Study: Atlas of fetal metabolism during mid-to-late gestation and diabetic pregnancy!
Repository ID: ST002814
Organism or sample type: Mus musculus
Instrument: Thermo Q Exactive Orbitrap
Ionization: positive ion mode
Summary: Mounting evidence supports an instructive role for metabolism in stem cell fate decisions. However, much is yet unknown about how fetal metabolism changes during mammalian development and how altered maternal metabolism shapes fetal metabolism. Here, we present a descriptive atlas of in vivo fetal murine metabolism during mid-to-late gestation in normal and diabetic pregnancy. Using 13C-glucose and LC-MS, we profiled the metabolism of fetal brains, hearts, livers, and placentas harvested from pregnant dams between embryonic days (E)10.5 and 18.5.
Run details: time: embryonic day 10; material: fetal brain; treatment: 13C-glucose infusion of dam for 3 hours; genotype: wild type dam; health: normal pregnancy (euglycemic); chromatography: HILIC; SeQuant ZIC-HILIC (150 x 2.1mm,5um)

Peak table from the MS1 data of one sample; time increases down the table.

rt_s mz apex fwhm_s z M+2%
338 384.1775 3.3e4 19 - -
338 478.1449 2.9e4 19 - -
338 142.0857 2.8e4 44 - -
338 103.0503 2.8e4 22 - -
338 84.0811 2.7e4 19 - -
338 422.1810 2.1e4 25 - -
338 255.1190 2.0e4 13 - -
338 188.0911 2.0e4 31 - -
341 257.0730 1.5e5 29 - -
341 235.0915 7.8e4 22 - -
341 400.1132 5.9e4 32 - -
341 273.0469 5.6e4 26 - -
341 171.0890 4.8e4 29 - -
341 244.0787 4.7e4 35 - -
341 162.0495 4.1e4 16 - -
341 252.1177 2.9e4 16 - -
341 185.1643 2.8e4 22 - -
341 365.2053 2.3e4 41 - -
341 174.9972 2.2e4 25 - -
341 145.0967 1.8e4 31 - -
344 116.0367 2.1e5 13 - -
344 316.1140 8.1e4 26 - -
344 244.1279 6.8e4 32 - -
344 166.0716 5.3e4 22 - -
344 482.1527 4.7e4 25 - -
344 203.1018 4.3e4 54 - -
344 270.0723 4.2e4 16 - -
344 245.1485 2.2e4 19 - -
348 116.1697 1.6e5 35 - -
348 267.1186 1.4e5 19 - -
348 350.1538 8.5e4 22 - -
348 786.1598 5.3e4 19 - -
348 422.1561 5.0e4 22 - -
348 190.0492 4.1e4 60 - -
348 468.1594 4.1e4 19 - -
348 90.0552 3.3e4 38 - -
348 448.0833 3.1e4 32 - -
351 115.9704 2.1e5 13 - -
351 354.2004 1.5e5 35 1 -
351 174.0381 6.7e4 29 - -
351 173.0803 2.4e4 60 - -
354 149.0228 1.6e5 323 - -
354 253.1145 1.2e5 23 - -
354 160.0338 1.1e5 29 - -
354 498.2780 9.5e4 29 - -
354 731.2356 9.3e4 26 1 -
354 381.1778 7.7e4 26 - -
354 170.0866 7.1e4 16 - -
354 212.0134 6.5e4 35 - -
354 123.0402 6.5e4 70 - -
354 368.1648 5.8e4 16 - -
354 231.1695 3.8e4 13 - -
354 428.2041 3.3e4 16 - -
357 154.0260 8.9e4 29 - -
357 211.1041 8.3e4 19 - -
357 146.1646 5.1e4 61 - -
357 237.1953 3.5e4 206 - -
357 220.0921 2.5e4 16 - -
361 115.9710 2.1e5 32 - -
361 248.1229 2.0e5 29 - -
361 120.0839 1.9e5 26 - -
361 115.0502 1.8e5 32 - -
361 147.0436 1.1e5 22 - -
361 157.0967 9.5e4 38 - -
361 119.0488 8.8e4 19 - -
361 445.1629 8.5e4 45 - -
361 116.0157 8.0e4 16 - -
361 297.1426 6.6e4 26 - -
361 219.1330 6.1e4 35 - -
361 284.0974 6.1e4 26 - -
361 229.1538 4.9e4 29 - -
361 106.0862 4.1e4 26 - -
361 217.1171 4.0e4 22 - -
361 260.1955 3.8e4 26 - -
361 70.0593 2.7e4 13 - -
364 286.1746 1.4e5 38 - -
364 226.0440 1.3e5 26 - -
364 309.1460 1.1e5 32 - -
364 279.0996 1.0e5 26 - -
364 204.0622 9.3e4 16 - -
364 235.0794 9.2e4 48 - -
364 123.0439 7.3e4 22 - -
364 225.0860 7.0e4 19 - -
364 343.2320 4.1e4 16 - -
364 252.0477 3.9e4 29 - -
367 146.0806 3.0e5 22 - -
367 350.0999 2.7e5 19 - -
367 161.0913 1.7e5 25 - -
367 272.0786 1.4e5 22 - -
367 371.1109 1.2e5 19 - -
367 372.0818 9.4e4 19 - -
367 198.0881 9.2e4 16 - -
367 155.0423 6.8e4 16 - -
367 72.0723 3.4e4 23 - -
370 188.0345 2.4e5 22 - -
370 143.0811 1.8e5 25 - -
370 162.1565 8.6e4 16 - -
370 116.0430 8.4e4 35 - -
370 330.1678 5.0e4 51 - -
373 201.1226 1.2e5 25 - -
373 161.1299 1.1e5 25 - -
373 160.1465 8.3e4 19 - -
373 254.1225 7.6e4 29 - -
373 160.0782 6.2e4 22 - -
373 393.1668 5.9e4 35 - -
373 160.1610 5.6e4 22 - -
376 364.1156 2.0e5 19 - -
376 247.1281 1.6e5 28 - -
376 213.0628 1.5e5 19 - -
376 85.0281 4.5e4 22 - -
376 85.0261 3.5e4 16 - -
379 160.1092 2.4e5 16 - -
379 203.1385 1.8e5 19 - -
379 353.1539 1.6e5 25 - -
379 471.1595 1.0e5 25 - -
379 102.0914 6.5e4 35 - -
379 386.1938 5.9e4 13 - -
379 139.0175 5.3e4 45 - -
379 154.0439 5.0e4 76 - -
383 162.2779 1.7e5 22 - -
383 152.0468 1.2e5 844 - -
383 144.1014 6.8e4 22 - -
383 276.1948 5.0e4 19 - -
383 233.0625 4.1e4 13 - -
386 160.1119 2.3e5 25 - -
386 596.2139 8.5e4 16 - -
386 175.0825 5.7e4 9 - -
386 112.0757 5.1e4 19 - -
389 315.1571 3.0e5 19 - -
389 276.0468 9.6e4 22 - -
389 262.1274 9.4e4 13 - -
389 344.0890 6.0e4 13 - -
389 275.1337 4.9e4 19 - -
389 171.0890 4.1e4 44 - -
389 291.0204 4.0e4 13 - -
389 104.0592 2.4e4 34 - -
389 401.2463 2.3e4 38 - -
392 154.0494 2.3e5 16 - -
392 269.0385 2.2e5 16 - -
392 341.1540 1.7e5 13 - -
392 212.0631 1.6e5 53 - -
392 380.1104 1.4e5 10 - -
392 203.0518 1.3e5 16 - -
392 192.1224 1.1e5 13 - -
392 193.0940 1.0e5 67 - -
392 169.0349 1.0e5 13 - -
392 254.0683 9.0e4 13 - -
392 334.1381 9.0e4 16 - -
392 259.0915 8.6e4 13 - -
392 212.0792 8.4e4 40 - -
392 204.0860 7.7e4 41 - -
392 216.0624 7.4e4 13 - -
392 313.1742 6.7e4 72 - -
392 203.0907 6.5e4 19 - -
392 330.1282 6.3e4 13 - -
392 183.0427 5.9e4 29 - -
392 209.0680 4.9e4 13 - -
392 204.0972 4.6e4 34 - -
392 225.0710 3.8e4 28 - -
392 117.0676 3.4e4 13 - -
392 246.1327 3.2e4 31 - -
392 170.0677 2.6e4 31 - -
396 289.0477 2.8e5 19 - -
396 198.0966 2.7e5 28 - -
396 213.0151 2.2e5 13 - -
396 230.0415 2.2e5 13 - -
396 307.0581 1.4e5 16 - -
396 308.0898 1.4e5 34 - -
396 167.0478 9.7e4 19 - -
396 413.0956 8.1e4 16 - -
396 313.9820 7.3e4 19 - -
396 184.0597 6.9e4 22 - -
396 222.0963 6.2e4 31 - -
396 810.1297 4.8e4 19 - -
396 408.1420 4.6e4 13 - -
396 80.9482 3.4e4 22 - -
396 167.0697 3.3e4 13 - -
396 163.0596 3.3e4 22 - -
396 164.0913 2.6e4 31 - -
396 169.1219 2.3e4 31 - -
396 186.0755 2.3e4 22 - -
399 79.2285 9.4e4 13 - -
399 79.0066 7.6e4 9 - -
399 79.4504 6.9e4 9 - -
399 286.1134 4.9e4 31 - -
399 172.1518 3.9e4 38 - -
399 190.0816 3.7e4 16 - -
399 187.1071 3.0e4 28 - -
399 248.1119 3.0e4 16 - -
399 198.0102 2.5e4 22 - -
399 209.9866 2.4e4 16 - -
399 329.0036 2.3e4 37 - -
402 212.1158 8.6e4 19 - -
402 194.0090 4.8e4 25 - -
402 574.0923 4.5e4 12 - -
402 242.1225 2.9e4 22 - -
402 179.0631 2.7e4 31 - -
405 721.0523 2.8e5 16 - -
405 79.2289 2.4e5 13 - -
405 212.0861 2.1e5 25 - -
405 336.0517 2.1e5 19 - -
405 177.0429 2.0e5 16 - -
405 446.0521 2.0e5 16 - -
405 79.0070 1.9e5 13 - -
405 79.4507 1.8e5 13 - -
405 499.0547 1.7e5 16 - -
405 179.0399 1.7e5 19 - -
405 444.0551 1.6e5 19 - -
405 501.0514 1.4e5 16 - -
405 497.0575 1.4e5 19 - -
405 287.0429 1.1e5 12 - -
405 79.6726 1.0e5 16 - -
405 283.0488 9.8e4 16 - -
405 553.0567 9.6e4 16 - -
405 78.7851 8.2e4 12 - -
405 554.0545 8.1e4 16 - -
405 660.0601 8.0e4 12 - -
405 393.0491 7.9e4 16 - -
405 658.0638 6.7e4 16 - -
405 212.0763 6.7e4 25 - -
405 551.0593 6.6e4 19 - -
405 450.0461 6.3e4 16 - -
405 872.0737 6.0e4 19 1 94
405 662.0567 5.8e4 19 - -
405 875.0691 5.3e4 12 - -
405 555.0531 5.3e4 12 - -
405 550.0604 5.2e4 16 - -
405 609.0508 4.8e4 12 - -
405 495.0603 4.6e4 12 - -
405 603.0614 4.4e4 19 - -
405 346.0534 4.0e4 12 - -
405 228.0707 3.8e4 16 - -
405 196.0063 3.8e4 16 - -
405 79.8945 3.8e4 12 - -
405 304.0852 3.7e4 19 - -
405 716.0222 3.7e4 22 - -
405 304.2470 3.3e4 41 - -
405 176.1275 3.2e4 19 - -
405 236.0051 3.1e4 12 - -
405 339.0466 3.0e4 12 - -
405 871.0739 2.9e4 12 - -
408 120.0809 2.6e5 15 - -
408 210.0603 1.9e5 25 - -
408 165.0752 1.8e5 19 - -
408 274.0909 1.7e5 15 - -
408 189.1058 1.7e5 22 - -
408 178.0704 1.7e5 19 - -
408 342.0430 1.6e5 16 - -
408 285.0458 1.5e5 16 - -
408 448.0492 1.5e5 16 - -
408 120.0784 1.4e5 22 - -
408 292.1015 1.2e5 15 - -
408 552.0575 1.2e5 19 - -
408 723.0491 7.6e4 16 - -
408 605.0578 7.6e4 16 1 85
408 391.0525 7.4e4 12 - -
408 212.0719 7.1e4 25 - -
408 147.0647 7.1e4 16 - -
408 360.1387 7.0e4 28 - -
408 442.0580 6.5e4 12 - -
408 181.0369 6.4e4 16 - -
408 212.1772 6.3e4 31 - -
408 252.1067 6.2e4 19 - -
408 129.0544 6.2e4 19 - -
408 503.0484 6.0e4 16 - -
408 192.0649 5.7e4 16 - -
408 186.0958 5.5e4 19 - -
408 395.0466 5.0e4 12 - -
408 206.1326 4.5e4 19 - -
408 111.0441 4.1e4 19 - -
408 389.0549 3.4e4 12 - -
408 197.1016 2.4e4 16 - -
411 228.1069 3.1e5 12 1 24
411 148.0963 3.1e5 22 - -
411 310.1119 3.0e5 15 - -
411 384.1483 2.1e5 31 - -
411 135.0663 1.9e5 22 - -
411 133.0604 1.6e5 18 - -
411 210.0966 1.3e5 15 - -
411 192.0497 1.2e5 31 - -
411 148.0600 1.1e5 28 - -
411 84.0448 8.4e4 15 - -
411 144.0651 7.7e4 78 - -
411 240.1069 6.8e4 15 - -
411 173.0916 6.2e4 28 - -
411 153.1382 5.8e4 25 - -
411 220.0631 5.5e4 22 - -
411 168.0683 5.1e4 37 - -
411 257.1485 4.9e4 47 - -
411 211.0998 4.6e4 15 - -
411 212.0698 4.3e4 38 - -
411 208.0632 4.0e4 25 - -
411 174.0392 3.8e4 25 - -
411 186.1231 3.7e4 25 - -
411 188.1025 3.4e4 22 - -
411 226.1076 3.3e4 19 - -
411 174.0756 3.2e4 15 - -
411 88.0396 3.0e4 12 - -
411 366.1382 2.6e4 19 - -
414 223.0804 3.0e5 15 - -
414 231.0967 2.2e5 28 1 -
414 120.0295 2.1e5 22 - -
414 193.0942 2.0e5 12 - -
414 213.0937 1.9e5 40 - -
414 233.0624 1.6e5 12 - -
414 181.0327 1.5e5 12 - -
414 198.0423 1.4e5 15 - -
414 312.1152 1.3e5 12 - -
414 256.1645 1.2e5 56 - -
414 362.0997 1.2e5 15 - -
414 161.0915 1.2e5 15 - -
414 176.0911 1.0e5 18 - -
414 302.1434 8.6e4 12 - -
414 209.0682 8.5e4 12 - -
414 236.0724 7.2e4 15 - -
414 332.0736 7.1e4 28 - -
414 155.0423 6.9e4 12 - -
414 189.0863 6.7e4 18 - -
414 259.1205 6.5e4 12 - -
414 86.0604 6.1e4 31 - -
414 378.0793 5.9e4 15 - -
414 158.0808 5.9e4 44 - -
414 216.0858 5.7e4 18 - -
414 401.1749 5.7e4 28 - -
414 228.1223 5.4e4 47 - -
414 172.0960 4.6e4 37 - -
414 142.0858 3.9e4 15 - -
414 304.1490 3.8e4 12 - -
414 244.1172 3.8e4 34 - -
414 173.0804 3.7e4 28 - -
414 152.1276 3.4e4 34 - -
414 232.0423 3.2e4 19 - -
414 193.1329 3.0e4 28 - -
414 669.1770 2.8e4 25 - -
414 212.3403 2.4e4 22 - -
414 260.1708 2.2e4 15 - -
414 211.8482 2.0e4 22 - -
417 212.0600 2.6e5 40 - -
417 360.1483 1.9e5 12 - -
417 406.1303 1.8e5 12 - -
417 332.0893 1.2e5 18 - -
417 358.1958 9.9e4 12 - -
417 383.0850 9.1e4 21 - -
417 401.2126 8.8e4 12 - -
417 245.1122 8.1e4 18 - -
417 120.0475 7.6e4 15 - -
417 212.0518 6.4e4 34 - -
417 299.3045 5.3e4 25 - -
417 233.1123 5.2e4 18 - -
417 218.1492 5.1e4 12 - -
417 346.1051 4.8e4 15 - -
417 203.0478 3.4e4 12 - -
417 284.2937 3.3e4 18 - -
417 190.0492 2.4e4 31 - -
420 315.1571 2.4e5 15 - -
420 219.1332 2.1e5 21 - -
420 258.1483 1.8e5 18 - -
420 174.0868 1.7e5 21 - -
420 212.1303 1.6e5 44 - -
420 440.0593 1.2e5 12 - -
420 146.1647 9.0e4 18 - -
420 273.0169 8.9e4 12 - -
420 385.1523 6.9e4 18 - -
420 250.1494 5.8e4 15 - -
420 309.1280 4.8e4 18 - -
420 170.1169 4.1e4 38 - -
420 163.9772 3.8e4 12 - -
423 398.0317 1.7e5 18 - -
423 773.0731 1.6e5 24 - -
423 257.9943 1.3e5 18 - -
423 343.1521 1.3e5 21 - -
423 469.1958 1.0e5 21 - -
423 86.0957 7.9e4 12 - -
423 136.0613 5.2e4 47 - -
423 196.0597 2.6e4 18 - -
426 361.0860 2.9e5 21 - -
426 126.0364 2.8e5 21 - -
426 98.9833 1.4e5 15 - -
426 258.4423 9.2e4 18 - -
426 71.0727 8.4e4 18 - -
426 751.0919 8.0e4 12 - -
429 184.0726 2.9e5 21 - -
429 283.1089 2.9e5 18 - -
429 104.1071 2.3e5 21 - -
429 261.6041 2.1e5 12 - -
429 126.0256 1.6e5 25 - -
429 515.2107 1.3e5 15 - -
429 257.7789 1.1e5 18 - -
429 231.1445 8.4e4 21 - -
429 633.1510 7.5e4 12 - -
429 219.1735 5.5e4 43 - -
432 626.0780 3.1e5 18 - -
432 258.0013 2.9e5 15 - -
432 518.0905 2.8e5 18 - -
432 393.0760 2.7e5 15 - -
432 258.1356 2.4e5 27 - -
432 715.1255 2.3e5 18 - -
432 133.0683 2.2e5 24 - -
432 378.0451 2.1e5 12 - -
432 258.0787 1.9e5 21 - -
